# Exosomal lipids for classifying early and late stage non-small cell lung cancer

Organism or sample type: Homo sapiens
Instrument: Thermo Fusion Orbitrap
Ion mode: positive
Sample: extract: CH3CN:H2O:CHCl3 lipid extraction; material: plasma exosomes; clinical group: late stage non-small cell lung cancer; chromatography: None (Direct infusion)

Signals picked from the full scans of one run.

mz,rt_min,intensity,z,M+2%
611.184,8.42,2.7e4,-,-
499.905,8.60,4.5e4,-,-
281.175,8.60,3.8e4,-,-
197.117,8.60,3.6e4,-,-
900.801,8.69,2.6e5,-,-
897.730,8.69,1.5e5,-,-
167.070,8.69,6.9e4,-,-
430.265,8.69,4.9e4,-,-
1217.828,8.69,4.9e4,-,-
356.372,8.69,4.1e4,-,-
901.726,8.69,3.9e4,-,-
181.122,8.69,3.8e4,-,-
299.306,8.69,3.4e4,-,-
505.425,8.78,3.8e4,-,-
237.185,8.78,3.5e4,-,-
1196.824,8.78,3.4e4,-,-
205.159,8.78,3.2e4,-,-
852.793,8.87,4.4e4,-,-
267.195,8.87,4.2e4,-,-
900.801,8.96,3.2e5,-,-
881.757,8.96,1.2e5,-,-
906.826,8.96,5.8e4,-,-
242.284,8.96,4.2e4,-,-
732.554,8.96,4.1e4,-,-
257.138,8.96,4.0e4,-,-
362.330,8.96,3.9e4,-,-
789.620,8.96,3.5e4,-,-
905.836,9.05,4.1e4,-,-
786.601,9.41,7.1e5,-,-
897.730,9.41,1.6e5,-,-
384.223,9.41,4.5e4,-,-
624.236,9.41,4.3e4,-,-
879.820,9.41,4.2e4,-,-
652.500,9.41,3.8e4,-,-
831.805,9.41,3.8e4,-,-
432.238,9.41,3.4e4,-,-
469.329,9.41,3.1e4,-,-
431.917,9.59,3.5e4,-,-
561.331,9.59,3.5e4,-,-
918.703,9.59,3.4e4,-,-
703.867,9.68,3.6e4,-,-
786.601,9.85,6.0e5,-,-
627.475,9.85,2.9e4,-,-
